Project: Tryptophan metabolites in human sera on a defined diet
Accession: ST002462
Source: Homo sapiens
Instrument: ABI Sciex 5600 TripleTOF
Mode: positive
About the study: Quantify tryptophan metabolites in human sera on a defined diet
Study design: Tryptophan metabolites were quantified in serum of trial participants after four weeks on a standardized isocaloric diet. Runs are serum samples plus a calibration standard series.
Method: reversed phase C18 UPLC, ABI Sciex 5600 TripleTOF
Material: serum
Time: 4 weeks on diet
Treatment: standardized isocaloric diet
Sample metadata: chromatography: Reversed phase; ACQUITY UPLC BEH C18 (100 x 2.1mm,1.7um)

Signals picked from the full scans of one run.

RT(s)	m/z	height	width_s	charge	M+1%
906	343.234	2.3e2	18	-	-
906	491.363	1.2e2	21	-	-
906	143.973	1.0e2	133	-	-
906	99.977	9.3e1	69	-	-
906	178.177	5.7e1	21	-	-
909	422.815	5.3e2	55	2	69
909	469.370	3.9e2	16	-	-
909	456.012	3.5e2	7	-	-
909	361.210	3.5e2	46	-	-
909	436.395	2.9e2	16	-	-
909	449.365	2.9e2	21	-	-
909	363.206	2.8e2	32	-	-
909	484.383	2.5e2	11	-	-
909	341.345	2.4e2	25	-	-
909	429.384	1.9e2	11	-	-
909	438.374	1.6e2	16	-	-
909	221.177	1.6e2	78	-	-
909	393.257	1.5e2	41	-	-
909	435.403	1.5e2	46	-	-
909	369.229	1.2e2	16	-	-
909	401.386	1.2e2	55	-	-
909	475.433	1.2e2	37	-	-
909	389.385	1.0e2	14	-	-
909	435.361	9.9e1	18	-	-
909	255.261	9.7e1	21	-	-
909	215.148	9.4e1	18	-	-
911	449.370	3.2e2	21	-	-
911	457.881	3.0e2	23	2	71
911	310.273	1.2e2	18	-	-
911	431.339	1.1e2	18	-	-
911	92.044	9.0e1	51	-	-
911	383.866	7.4e1	21	-	-
911	57.056	6.9e1	18	-	-
913	343.290	4.7e2	14	-	-
913	361.312	3.9e2	14	-	-
913	461.380	3.3e2	32	-	-
913	419.326	3.1e2	18	-	-
913	284.297	3.1e2	18	-	-
913	463.359	2.2e2	39	-	-
913	439.396	1.5e2	67	-	-
913	181.104	9.5e1	21	-	-
913	446.892	9.4e1	16	-	-
913	339.381	9.0e1	11	-	-
913	205.216	8.7e1	18	-	-
913	431.804	7.0e1	37	-	-
915	55.045	4.7e2	21	-	-
915	119.095	4.4e2	11	-	-
915	254.277	4.1e2	16	-	-
915	91.061	3.9e2	14	-	-
915	81.076	3.9e2	14	-	-
915	251.228	2.9e2	18	-	-
915	429.321	9.2e1	18	-	-
915	51.013	7.6e1	46	-	-
918	281.279	6.1e2	14	1	28
918	321.278	4.7e2	21	1	34
918	209.211	4.1e2	9	-	-
918	299.251	2.1e2	12	-	-
918	437.379	1.9e2	16	-	-
918	327.116	1.2e2	23	-	-
918	323.186	8.5e1	25	-	-
920	309.368	5.8e2	11	-	-
920	332.331	4.6e2	14	-	-
920	227.225	3.5e2	9	-	-
920	229.168	3.3e2	14	-	-
920	275.305	3.1e2	14	-	-
920	347.300	2.1e2	9	-	-
920	383.362	1.9e2	30	-	-
920	249.211	1.9e2	32	-	-
920	191.198	1.7e2	11	-	-
920	174.651	1.7e2	14	-	-
920	454.356	1.4e2	18	-	-
920	239.115	1.3e2	18	-	-
920	388.304	1.2e2	21	-	-
920	345.280	1.1e2	23	-	-
920	214.204	8.4e1	23	-	-
922	331.303	7.0e2	9	-	-
922	447.401	6.9e2	41	1	28
922	389.312	4.1e2	14	-	-
922	438.343	3.8e2	11	2	45
922	365.311	3.7e2	9	-	-
922	492.435	3.7e2	14	-	-
922	387.299	2.1e2	11	-	-
922	117.080	2.0e2	11	-	-
922	387.320	1.3e2	16	-	-
922	355.148	1.1e2	18	-	-
922	381.320	1.1e2	14	-	-
922	468.361	1.0e2	14	-	-
922	431.439	9.7e1	9	-	-
922	335.259	5.7e1	18	-	-
925	315.292	5.8e2	14	2	46
925	223.193	3.7e2	18	-	-
925	95.093	3.5e2	9	-	-
925	402.819	3.4e2	94	-	-
925	425.266	3.1e2	11	-	-
925	141.105	2.8e2	14	-	-
925	379.329	2.2e2	28	-	-
925	446.340	1.0e2	18	-	-
925	53.847	7.4e1	69	-	-
927	111.126	1.8e2	18	-	-
927	457.346	1.6e2	28	-	-
927	477.373	1.3e2	25	-	-
929	497.385	1.0e2	16	-	-
929	358.345	9.8e1	14	-	-
929	234.116	8.3e1	25	-	-
929	173.171	7.3e1	11	-	-
932	487.355	5.2e2	55	-	-
932	277.248	3.8e2	11	-	-
932	383.340	2.0e2	21	-	-
932	433.384	1.4e2	16	-	-
932	431.325	1.2e2	25	-	-
932	397.430	8.4e1	23	-	-
932	215.150	7.4e1	16	-	-
934	435.325	2.8e2	16	-	-
934	490.039	2.4e2	14	3	85
934	467.427	1.7e2	34	-	-
934	420.802	1.5e2	60	-	-
934	355.327	1.5e2	44	-	-
934	253.245	1.2e2	12	-	-
934	380.295	1.0e2	21	-	-
934	394.345	9.3e1	14	-	-
934	90.514	8.6e1	32	-	-
934	187.078	8.3e1	30	-	-
934	372.145	8.3e1	18	-	-
936	489.416	4.6e2	21	-	-
936	469.386	1.7e2	25	-	-
936	123.127	8.8e1	51	-	-
938	468.444	4.7e2	21	-	-
938	407.387	2.9e2	18	-	-
938	313.180	1.9e2	30	-	-
938	416.326	1.7e2	18	2	55
938	125.105	1.3e2	28	-	-
938	221.176	1.3e2	39	-	-
938	377.361	1.2e2	23	2	69
938	459.310	1.1e2	34	-	-
938	351.339	1.1e2	23	-	-
938	239.115	1.0e2	23	-	-
938	379.362	8.9e1	21	-	-
938	178.178	6.6e1	64	-	-
941	321.277	4.2e2	7	-	-
941	213.207	3.8e2	14	-	-
941	199.190	3.7e2	16	-	-
941	401.337	3.6e2	9	-	-
941	380.255	3.6e2	16	-	-
941	463.396	3.5e2	37	-	-
941	227.225	3.4e2	16	-	-
941	171.155	3.3e2	11	-	-
941	495.447	3.2e2	16	-	-
941	445.382	3.0e2	16	-	-
941	305.280	3.0e2	18	-	-
941	467.355	2.8e2	16	-	-
941	339.223	2.6e2	16	-	-
941	384.371	2.6e2	124	-	-
941	157.137	2.0e2	23	-	-
941	181.177	1.8e2	16	-	-
941	475.361	1.6e2	28	-	-
941	241.242	1.4e2	9	-	-
941	143.120	1.4e2	18	-	-
941	417.355	1.4e2	21	-	-
941	457.401	1.4e2	16	-	-
941	358.349	1.3e2	14	-	-
941	293.239	1.3e2	48	-	-
941	167.160	1.2e2	14	-	-
941	177.182	1.2e2	14	-	-
941	129.103	1.2e2	14	-	-
941	351.289	1.1e2	14	-	-
941	153.142	1.1e2	18	-	-
941	127.160	1.1e2	14	-	-
941	149.147	1.1e2	16	-	-
941	403.143	1.1e2	25	-	-
941	299.295	1.0e2	18	-	-
941	477.415	1.0e2	32	-	-
941	481.441	9.4e1	11	-	-
941	141.178	9.1e1	11	-	-
941	321.245	9.0e1	18	-	-
943	349.316	6.0e2	11	-	-
943	348.328	4.1e2	9	-	-
943	326.344	4.0e2	14	-	-
943	185.172	2.7e2	18	-	-
943	403.404	1.9e2	46	-	-
943	308.330	1.6e2	18	-	-
943	195.195	1.6e2	14	-	-
943	397.381	1.1e2	37	-	-
943	200.192	1.0e2	18	-	-
943	299.178	9.2e1	14	-	-
943	193.141	7.8e1	18	-	-
943	159.153	7.1e1	18	-	-
943	151.161	6.8e1	14	-	-
945	489.383	4.9e2	11	-	-
945	415.407	4.1e2	9	1	38
945	451.429	3.7e2	21	-	-
945	383.360	3.2e2	11	-	-
945	464.395	2.7e2	9	-	-
945	343.234	2.0e2	32	-	-
945	395.374	1.8e2	51	-	-
945	496.397	1.4e2	39	-	-
945	478.893	1.3e2	21	-	-
945	313.311	1.1e2	23	-	-
945	282.308	9.8e1	18	-	-
945	258.126	8.9e1	14	-	-
945	137.145	8.9e1	30	-	-
